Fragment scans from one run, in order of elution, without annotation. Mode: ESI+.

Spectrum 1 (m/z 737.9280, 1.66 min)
Intermediate [8-33%] at m/z 86.100 / 91.057 / 129.107 / 247.113 / 249.167 / 326.154 / 389.182 / 523.267.
Dominant [33-100%] at m/z 70.069 / 84.048 / 102.059 / 115.090 / 136.080 / 226.125.

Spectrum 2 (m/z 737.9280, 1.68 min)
Intermediate [8-33%] at m/z 86.101 / 91.058 / 129.106 / 247.111 / 249.171 / 389.191 / 523.265 / 620.320.
Dominant [33-100%] at m/z 70.069 / 84.048 / 102.059 / 115.090 / 136.080 / 226.126.

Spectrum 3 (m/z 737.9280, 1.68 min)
Intermediate [8-33%] at m/z 70.068 / 84.085 / 86.100 / 91.056 / 129.106 / 231.104 / 246.130 / 247.117 / 249.170.
Dominant [33-100%] at m/z 84.048 / 102.058 / 115.090 / 136.081 / 226.126.

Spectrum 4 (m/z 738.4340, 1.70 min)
Intermediate [8-33%] at m/z 84.083 / 86.100 / 129.106 / 198.131 / 231.103 / 247.116 / 249.167 / 412.227.
Dominant [33-100%] at m/z 70.069 / 84.048 / 102.059 / 115.091 / 136.080 / 226.125.

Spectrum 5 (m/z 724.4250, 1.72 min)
Intermediate [8-33%] at m/z 70.069 / 84.048 / 86.100 / 136.080 / 198.131 / 203.111 / 231.110 / 233.173 / 249.166 / 254.255.
Dominant [33-100%] at m/z 102.059 / 115.091 / 120.085 / 226.126.

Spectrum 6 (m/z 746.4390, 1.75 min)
Intermediate [8-33%] at m/z 70.069 / 86.101 / 141.108 / 198.131 / 231.103 / 247.117 / 249.167 / 282.286 / 389.192.
Dominant [33-100%] at m/z 84.049 / 102.059 / 115.091 / 136.081 / 226.126.

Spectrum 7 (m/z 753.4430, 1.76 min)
Intermediate [8-33%] at m/z 91.060 / 102.059 / 198.129 / 231.102 / 235.150 / 247.115 / 282.287 / 389.191 / 606.314.
Dominant [33-100%] at m/z 70.069 / 84.049 / 115.091 / 136.080 / 226.125.

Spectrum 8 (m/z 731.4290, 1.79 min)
Intermediate [8-33%] at m/z 70.068 / 84.048 / 86.101 / 91.058 / 141.106 / 198.132 / 231.105 / 247.116 / 249.166 / 659.451.
Dominant [33-100%] at m/z 102.059 / 115.091 / 136.080 / 226.125.

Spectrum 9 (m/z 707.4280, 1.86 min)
Intermediate [8-33%] at m/z 84.048 / 136.081 / 141.107 / 198.131 / 203.106 / 231.104 / 249.168 / 254.255 / 661.423.
Dominant [33-100%] at m/z 70.069 / 86.101 / 102.059 / 115.092 / 226.126.

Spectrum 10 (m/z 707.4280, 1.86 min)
Intermediate [8-33%] at m/z 70.069 / 136.080 / 198.130 / 199.186 / 231.102 / 249.170 / 254.255 / 570.343 / 661.427.
Dominant [33-100%] at m/z 84.048 / 86.100 / 102.060 / 115.092 / 226.127.

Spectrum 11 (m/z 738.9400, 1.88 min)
Intermediate [8-33%] at m/z 86.100 / 169.138 / 183.155 / 198.131 / 203.107 / 231.106 / 247.116.
Dominant [33-100%] at m/z 70.069 / 84.048 / 102.059 / 115.091 / 136.080 / 226.126 / 249.166.

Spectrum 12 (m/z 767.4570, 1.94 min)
Intermediate [8-33%] at m/z 70.069 / 198.129 / 227.121 / 247.116 / 249.167 / 282.287 / 544.298.
Dominant [33-100%] at m/z 84.048 / 84.084 / 102.059 / 115.092 / 129.107 / 136.081 / 226.125.

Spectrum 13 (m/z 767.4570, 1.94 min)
Intermediate [8-33%] at m/z 185.135 / 198.130 / 247.112 / 389.196 / 620.316.
Dominant [33-100%] at m/z 70.068 / 84.048 / 84.085 / 102.059 / 115.091 / 129.107 / 136.081 / 226.125 / 249.166.

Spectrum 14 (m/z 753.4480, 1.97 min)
Intermediate [8-33%] at m/z 70.069 / 84.049 / 86.101 / 102.059 / 116.075 / 141.107 / 231.106 / 247.114 / 249.166 / 282.288 / 296.305.
Dominant [33-100%] at m/z 115.091 / 136.080 / 226.126.

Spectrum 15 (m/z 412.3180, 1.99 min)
Minor [0-8%] at m/z 85.071 / 85.095 / 91.058 / 113.062 / 121.111 / 142.089 / 174.038 / 200.052 / 205.071 / 372.238.
Intermediate [8-33%] at m/z 129.108 / 130.090 / 147.121.
Dominant [33-100%] at m/z 84.084.

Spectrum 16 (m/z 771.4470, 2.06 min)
Intermediate [8-33%] at m/z 70.068 / 185.136 / 226.124 / 282.288 / 410.173 / 482.242 / 496.264 / 563.359 / 595.339 / 758.409.
Dominant [33-100%] at m/z 84.048 / 102.059 / 115.091 / 136.081.

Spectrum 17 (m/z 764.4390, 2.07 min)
Intermediate [8-33%] at m/z 84.086 / 86.103 / 129.106 / 137.083 / 226.127 / 296.300 / 454.215 / 567.301 / 730.361.
Dominant [33-100%] at m/z 70.068 / 84.048 / 102.059 / 115.091 / 136.082.

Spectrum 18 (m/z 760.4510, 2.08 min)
Intermediate [8-33%] at m/z 70.069 / 84.048 / 86.101 / 169.139 / 198.128 / 227.118 / 246.133 / 249.168 / 282.288 / 620.321.
Dominant [33-100%] at m/z 102.059 / 115.091 / 136.081 / 226.126.

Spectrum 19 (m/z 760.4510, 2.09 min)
Intermediate [8-33%] at m/z 86.100 / 198.131 / 203.111 / 231.104 / 247.112 / 249.166 / 282.286 / 523.274.
Dominant [33-100%] at m/z 70.069 / 84.049 / 102.058 / 115.091 / 136.081 / 226.126.

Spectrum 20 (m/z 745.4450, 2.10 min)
Intermediate [8-33%] at m/z 86.101 / 198.129 / 203.108 / 247.115 / 249.163 / 389.196 / 523.262 / 620.318.
Dominant [33-100%] at m/z 70.068 / 84.048 / 102.058 / 115.091 / 136.080 / 226.125.

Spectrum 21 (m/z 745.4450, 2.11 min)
Intermediate [8-33%] at m/z 86.101 / 198.130 / 203.109 / 231.108 / 247.118 / 389.190 / 620.323.
Dominant [33-100%] at m/z 70.069 / 84.048 / 102.059 / 115.091 / 136.080 / 226.126 / 249.167.

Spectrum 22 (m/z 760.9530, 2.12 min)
Intermediate [8-33%] at m/z 70.069 / 86.101 / 198.128 / 199.113 / 203.109 / 227.108 / 249.168 / 282.285 / 620.328.
Dominant [33-100%] at m/z 84.048 / 102.059 / 115.091 / 136.080 / 226.125.

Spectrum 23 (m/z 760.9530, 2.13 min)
Intermediate [8-33%] at m/z 86.100 / 199.113 / 227.114 / 231.108 / 247.115 / 282.289 / 620.315.
Dominant [33-100%] at m/z 70.069 / 84.048 / 102.059 / 115.091 / 136.081 / 226.126 / 249.166.

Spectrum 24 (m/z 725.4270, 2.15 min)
Intermediate [8-33%] at m/z 86.099 / 226.123 / 446.285 / 504.277 / 534.361 / 680.395.
Dominant [33-100%] at m/z 70.068 / 84.048 / 102.059 / 115.090 / 136.078 / 268.271 / 404.233 / 517.329.

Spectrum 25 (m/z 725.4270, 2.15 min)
Intermediate [8-33%] at m/z 70.068 / 86.100 / 136.077 / 226.128 / 268.268 / 404.237 / 446.287 / 518.326 / 680.385 / 681.385.
Dominant [33-100%] at m/z 84.049 / 102.059 / 115.091 / 517.328.

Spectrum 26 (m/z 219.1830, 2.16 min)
Intermediate [8-33%] at m/z 79.060 / 107.090 / 128.067 / 131.092 / 145.069 / 155.092 / 219.182.
Dominant [33-100%] at m/z 91.058 / 105.073 / 115.059 / 119.090 / 121.107 / 133.105 / 203.150.

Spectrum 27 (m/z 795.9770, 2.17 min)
Minor [0-8%] at m/z 86.101 / 102.060 / 198.130 / 249.167 / 296.170.
Intermediate [8-33%] at m/z 70.068 / 84.047 / 115.091 / 136.080 / 186.137 / 226.126 / 578.425.
Dominant [33-100%] at m/z 140.111 / 185.134.

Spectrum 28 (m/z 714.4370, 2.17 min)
Intermediate [8-33%] at m/z 136.083 / 141.107 / 198.130 / 203.106 / 231.105 / 268.269 / 302.138 / 339.210.
Dominant [33-100%] at m/z 70.069 / 84.049 / 86.100 / 102.059 / 115.091 / 226.125.

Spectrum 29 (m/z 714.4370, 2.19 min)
Intermediate [8-33%] at m/z 136.079 / 198.131 / 231.102 / 249.163 / 268.267 / 339.217 / 657.430 / 675.453.
Dominant [33-100%] at m/z 70.068 / 84.048 / 86.100 / 102.060 / 115.091 / 226.126.

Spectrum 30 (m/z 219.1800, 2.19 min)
Intermediate [8-33%] at m/z 77.041 / 93.067 / 117.073 / 131.089 / 147.120.
Dominant [33-100%] at m/z 91.057 / 105.074 / 119.090 / 121.107 / 128.065 / 129.072 / 133.104 / 145.106 / 203.149.

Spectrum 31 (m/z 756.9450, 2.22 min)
Intermediate [8-33%] at m/z 70.068 / 137.083 / 183.155 / 226.132 / 247.114 / 491.247 / 552.330 / 580.366.
Dominant [33-100%] at m/z 84.050 / 84.085 / 102.059 / 115.090 / 129.108 / 136.080.

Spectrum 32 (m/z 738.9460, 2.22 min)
Intermediate [8-33%] at m/z 84.048 / 86.101 / 102.059 / 141.108 / 211.151 / 226.125 / 231.105 / 249.166 / 278.160 / 282.286.
Dominant [33-100%] at m/z 70.068 / 115.091 / 136.080 / 183.155.

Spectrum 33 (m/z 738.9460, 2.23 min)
Intermediate [8-33%] at m/z 70.069 / 84.048 / 86.099 / 91.057 / 102.059 / 119.052 / 137.082 / 211.151 / 226.124 / 249.167 / 689.465.
Dominant [33-100%] at m/z 115.092 / 136.081 / 183.154.

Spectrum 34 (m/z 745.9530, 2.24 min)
Intermediate [8-33%] at m/z 84.083 / 86.100 / 129.107 / 183.154 / 198.129 / 203.111 / 247.112.
Dominant [33-100%] at m/z 70.068 / 84.048 / 102.058 / 115.090 / 136.081 / 226.126 / 249.166.

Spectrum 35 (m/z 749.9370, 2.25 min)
Intermediate [8-33%] at m/z 183.156 / 226.126 / 265.258 / 276.172 / 440.242 / 548.378 / 553.337 / 716.393.
Dominant [33-100%] at m/z 115.090 / 136.080 / 282.284 / 439.242 / 552.326 / 715.397.

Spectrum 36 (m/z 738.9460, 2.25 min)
Intermediate [8-33%] at m/z 84.048 / 86.100 / 91.058 / 102.058 / 137.085 / 141.108 / 211.151 / 226.126 / 249.167 / 282.288.
Dominant [33-100%] at m/z 70.069 / 115.090 / 136.081 / 183.155.

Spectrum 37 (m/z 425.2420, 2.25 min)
Minor [0-8%] at m/z 116.874 / 133.104 / 179.787 / 245.116 / 259.183 / 270.104 / 297.191 / 406.141.
Intermediate [8-33%] at m/z 84.048 / 105.041 / 113.076 / 305.874.
Dominant [33-100%] at m/z 259.105 / 425.240.

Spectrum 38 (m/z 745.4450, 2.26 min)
Intermediate [8-33%] at m/z 70.070 / 84.085 / 86.101 / 91.058 / 231.104 / 247.115 / 249.165 / 620.319.
Dominant [33-100%] at m/z 84.049 / 102.058 / 115.091 / 129.107 / 136.081 / 226.126.

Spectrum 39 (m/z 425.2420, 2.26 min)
Minor [0-8%] at m/z 91.059 / 95.090 / 217.124 / 224.102 / 260.142.
Intermediate [8-33%] at m/z 105.077 / 149.063 / 241.095 / 259.101 / 259.132 / 260.112 / 305.106 / 316.865.
Dominant [33-100%] at m/z 425.243.

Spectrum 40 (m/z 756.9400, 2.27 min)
Intermediate [8-33%] at m/z 115.091 / 130.109 / 226.127 / 454.217 / 630.271 / 659.324 / 730.362.
Dominant [33-100%] at m/z 70.067 / 84.049 / 84.085 / 102.060 / 129.107 / 136.081 / 567.298.

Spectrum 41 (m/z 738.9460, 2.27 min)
Intermediate [8-33%] at m/z 70.068 / 86.100 / 91.059 / 102.059 / 119.056 / 169.100 / 231.104.
Dominant [33-100%] at m/z 84.048 / 115.090 / 136.080 / 183.155 / 211.150 / 226.125 / 249.165.

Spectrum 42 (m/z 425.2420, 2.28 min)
Minor [0-8%] at m/z 86.103 / 119.092 / 198.004 / 241.098 / 246.139 / 257.119 / 260.107 / 313.191 / 408.228.
Intermediate [8-33%] at m/z 163.040 / 245.128 / 407.221.
Dominant [33-100%] at m/z 259.101 / 425.241.

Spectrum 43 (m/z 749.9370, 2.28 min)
Intermediate [8-33%] at m/z 70.068 / 86.100 / 185.135 / 226.125 / 439.243 / 440.247 / 481.291 / 568.268 / 716.398.
Dominant [33-100%] at m/z 84.048 / 102.059 / 115.092 / 136.080 / 552.335.

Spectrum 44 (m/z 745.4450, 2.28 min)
Intermediate [8-33%] at m/z 86.100 / 137.084 / 198.130 / 247.116 / 249.165 / 620.330.
Dominant [33-100%] at m/z 70.070 / 84.047 / 84.085 / 102.060 / 115.090 / 129.107 / 136.080 / 226.125.

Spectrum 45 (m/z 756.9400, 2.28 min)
Intermediate [8-33%] at m/z 70.071 / 91.060 / 454.209 / 558.790 / 560.764 / 640.284 / 730.364 / 753.839.
Dominant [33-100%] at m/z 84.048 / 84.085 / 102.060 / 115.091 / 129.107 / 136.080.

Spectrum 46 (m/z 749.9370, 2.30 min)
Intermediate [8-33%] at m/z 70.069 / 86.103 / 183.156 / 185.142 / 439.242 / 552.328 / 553.337 / 700.335 / 715.393 / 728.384.
Dominant [33-100%] at m/z 84.048 / 102.059 / 115.091 / 136.082.

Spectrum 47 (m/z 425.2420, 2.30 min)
Minor [0-8%] at m/z 158.113 / 213.075 / 241.093 / 260.111 / 313.199 / 364.234 / 407.221 / 408.230.
Intermediate [8-33%] at m/z 109.095 / 149.063 / 245.118 / 313.170.
Dominant [33-100%] at m/z 259.100 / 425.240.

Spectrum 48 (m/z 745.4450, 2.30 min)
Intermediate [8-33%] at m/z 86.101 / 227.125 / 265.123 / 389.170 / 659.431.
Dominant [33-100%] at m/z 70.068 / 84.047 / 84.085 / 102.057 / 115.090 / 129.107 / 136.079 / 226.128 / 249.166.

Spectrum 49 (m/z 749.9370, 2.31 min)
Intermediate [8-33%] at m/z 70.069 / 86.098 / 226.123 / 396.306 / 440.231 / 454.232 / 552.310 / 567.288 / 601.293 / 670.864.
Dominant [33-100%] at m/z 84.048 / 102.060 / 115.092 / 136.079.

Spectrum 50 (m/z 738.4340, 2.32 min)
Intermediate [8-33%] at m/z 70.069 / 86.103 / 102.061 / 119.053 / 137.083 / 198.131 / 202.093 / 260.149 / 344.172.
Dominant [33-100%] at m/z 84.049 / 115.091 / 136.081 / 226.126 / 249.167.

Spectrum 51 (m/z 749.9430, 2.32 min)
Intermediate [8-33%] at m/z 70.069 / 84.038 / 119.054 / 183.157 / 185.136 / 198.129 / 319.143 / 454.218 / 552.321.
Dominant [33-100%] at m/z 84.049 / 102.059 / 115.090 / 136.083 / 226.126.

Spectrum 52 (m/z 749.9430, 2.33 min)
Intermediate [8-33%] at m/z 69.076 / 70.067 / 85.032 / 226.127 / 291.147 / 396.153 / 454.217 / 543.761 / 659.311.
Dominant [33-100%] at m/z 84.048 / 102.059 / 115.092 / 136.081 / 567.303.

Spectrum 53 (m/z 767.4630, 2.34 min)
Intermediate [8-33%] at m/z 86.101 / 102.058 / 169.140 / 198.130 / 231.105 / 247.113 / 249.168 / 282.287 / 620.323.
Dominant [33-100%] at m/z 70.069 / 84.049 / 115.091 / 136.080 / 226.125.

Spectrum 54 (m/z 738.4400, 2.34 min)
Intermediate [8-33%] at m/z 84.048 / 86.100 / 137.082 / 141.107 / 198.132 / 227.127 / 247.114 / 249.166 / 673.470.
Dominant [33-100%] at m/z 70.069 / 102.060 / 115.091 / 136.080 / 226.125.

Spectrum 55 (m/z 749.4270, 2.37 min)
Minor [0-8%] at m/z 249.170 / 568.305 / 731.370.
Intermediate [8-33%] at m/z 70.070 / 226.126 / 454.219 / 529.262 / 532.385 / 567.302 / 730.366.
Dominant [33-100%] at m/z 84.049 / 102.058 / 115.091 / 136.080.

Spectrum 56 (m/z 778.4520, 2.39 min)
Intermediate [8-33%] at m/z 70.068 / 86.101 / 226.123 / 310.320 / 454.218 / 550.265 / 567.307 / 758.416.
Dominant [33-100%] at m/z 84.049 / 84.085 / 102.060 / 115.090 / 129.107 / 136.081.

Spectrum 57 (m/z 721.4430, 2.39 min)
Intermediate [8-33%] at m/z 129.071 / 136.085 / 198.128 / 199.188 / 231.106 / 249.178 / 254.255 / 339.214 / 570.355.
Dominant [33-100%] at m/z 70.069 / 84.048 / 102.060 / 115.091 / 226.126.

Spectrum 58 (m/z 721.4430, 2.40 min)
Intermediate [8-33%] at m/z 214.160 / 249.170 / 254.257 / 260.148 / 294.186 / 339.208 / 570.342.
Dominant [33-100%] at m/z 70.070 / 84.049 / 86.101 / 102.058 / 115.091 / 136.081 / 226.126.

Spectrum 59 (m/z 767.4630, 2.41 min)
Intermediate [8-33%] at m/z 70.069 / 86.099 / 198.130 / 247.116 / 249.166 / 389.192 / 620.323.
Dominant [33-100%] at m/z 84.049 / 84.085 / 102.059 / 115.091 / 129.107 / 136.080 / 226.126.

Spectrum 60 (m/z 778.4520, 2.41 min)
Intermediate [8-33%] at m/z 70.071 / 86.099 / 226.127 / 454.218 / 558.777 / 567.306 / 595.334 / 730.384.
Dominant [33-100%] at m/z 84.049 / 84.085 / 102.059 / 115.091 / 129.107 / 136.080.
